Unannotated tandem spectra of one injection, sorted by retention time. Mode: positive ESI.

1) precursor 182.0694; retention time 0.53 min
strong (>30%): 136.074 165.054
medium (5-30%): 119.048 123.043 147.043
weak (<5%): 91.053 95.052 121.065 137.079 166.057

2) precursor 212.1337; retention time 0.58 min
strong (>30%): 195.112
medium (5-30%): 86.104 87.098 116.070 125.069 133.107 154.089 195.085 196.078 196.113

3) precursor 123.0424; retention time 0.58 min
strong (>30%): 95.049 123.044
medium (5-30%): 80.049 99.946 105.041

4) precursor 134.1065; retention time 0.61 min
strong (>30%): 86.096 87.098
medium (5-30%): 134.105
weak (<5%): 88.102 132.101

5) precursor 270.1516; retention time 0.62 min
strong (>30%): 211.105 270.152
medium (5-30%): 116.065 135.085 141.065 166.063 210.119 212.035 212.110 253.120

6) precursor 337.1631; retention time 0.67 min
strong (>30%): 175.111 253.119 301.138 319.148
medium (5-30%): 181.094 223.086 254.119 284.135 302.144 337.159

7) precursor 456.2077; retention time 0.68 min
strong (>30%): 171.072 189.086 286.138 456.208
medium (5-30%): 127.088 143.081 270.102 287.147 343.164 454.197

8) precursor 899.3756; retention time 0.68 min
strong (>30%): 204.084 217.117 274.092 899.375
medium (5-30%): 168.067 186.077 199.109 292.102 405.201 495.187

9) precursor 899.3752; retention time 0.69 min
strong (>30%): 204.084 217.118 274.092 899.380
medium (5-30%): 189.084 197.042 292.104 405.199 495.179 608.288

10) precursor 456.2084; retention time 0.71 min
strong (>30%): 189.088 286.139 456.208
medium (5-30%): 127.088 143.077 171.077 190.087 287.135 292.103 454.227

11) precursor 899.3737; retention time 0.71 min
strong (>30%): 186.072 217.120 274.092 899.370
medium (5-30%): 126.055 167.032 204.089 218.118 275.102 405.203

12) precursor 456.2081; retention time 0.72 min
strong (>30%): 189.086 286.138 456.207
medium (5-30%): 127.085 143.081 171.076 269.137 287.143 343.162 454.228

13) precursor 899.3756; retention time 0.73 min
strong (>30%): 204.087 217.118 274.092 405.199 495.177 899.364
medium (5-30%): 126.056 186.075 292.104 608.270

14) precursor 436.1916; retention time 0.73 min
strong (>30%): 170.996 189.005 223.072 237.086 303.037 321.054 338.136 352.152 434.191 436.191

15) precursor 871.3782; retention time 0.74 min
strong (>30%): 204.086 274.091 292.100 377.200 495.190 580.282 871.379
medium (5-30%): 126.059 189.121 270.139

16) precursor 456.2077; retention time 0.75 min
strong (>30%): 286.138 456.208
medium (5-30%): 143.080 155.081 171.076 189.085 268.127 287.142
weak (<5%): 245.152 343.159

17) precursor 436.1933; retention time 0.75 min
strong (>30%): 116.072 170.995 189.007 207.016 303.040 321.049 352.143 377.207 434.189 436.192

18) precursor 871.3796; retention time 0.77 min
strong (>30%): 204.088 274.093 292.102 377.203 495.182 580.283 871.382
medium (5-30%): 186.073 270.145 581.288

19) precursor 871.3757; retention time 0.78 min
strong (>30%): 204.088 274.091 377.204 495.178 871.377
medium (5-30%): 126.055 189.121 270.143 292.099 580.289

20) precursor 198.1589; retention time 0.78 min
strong (>30%): 198.158
medium (5-30%): 125.076 153.103 181.097
weak (<5%): 85.076 98.063 116.068 152.078 155.037 182.080

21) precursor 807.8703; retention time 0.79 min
strong (>30%): 299.915 435.007 588.898 807.872
medium (5-30%): 307.089 432.986 530.881 561.911 622.030 716.799

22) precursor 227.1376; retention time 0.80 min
strong (>30%): 181.134 183.148 209.126 211.144
medium (5-30%): 86.058 125.071 146.073 146.092 186.971 209.090

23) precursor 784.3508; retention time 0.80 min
strong (>30%): 173.129 186.076 201.122 274.093 493.244 784.346
medium (5-30%): 167.034 256.088 495.181 496.173

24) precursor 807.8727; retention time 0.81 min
strong (>30%): 435.001 588.896 807.870
medium (5-30%): 307.093 343.941 432.983 433.999 589.893 716.808 789.869

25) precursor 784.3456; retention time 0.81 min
strong (>30%): 197.041 201.123 274.091 290.171 493.251 784.355
medium (5-30%): 144.066 173.127 204.084 495.185

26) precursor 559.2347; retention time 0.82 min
strong (>30%): 286.142 559.242
medium (5-30%): 127.085 155.082 171.074 183.078 189.086 245.144 540.186 557.203

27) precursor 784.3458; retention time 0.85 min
strong (>30%): 173.129 186.072 274.090 290.170 493.249 495.185 622.032 784.344
medium (5-30%): 204.085 292.103

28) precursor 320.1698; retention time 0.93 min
strong (>30%): 261.122 320.173
medium (5-30%): 85.044 126.091 136.077 190.164 195.085 216.105 233.126 234.136

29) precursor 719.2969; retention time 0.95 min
strong (>30%): 554.221
medium (5-30%): 189.092 212.065 215.053 286.150 287.137 287.953 343.162 538.216 555.222

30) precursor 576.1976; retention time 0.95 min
strong (>30%): 576.203
medium (5-30%): 116.070 120.080 132.064 166.088 201.026 246.071 247.048 261.135 369.090

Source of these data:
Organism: Homo sapiens
Instrument: maXis
Study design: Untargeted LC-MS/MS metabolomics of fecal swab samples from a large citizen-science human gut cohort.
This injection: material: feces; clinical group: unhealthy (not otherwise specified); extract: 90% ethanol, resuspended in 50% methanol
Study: AmericanGut3K dataset
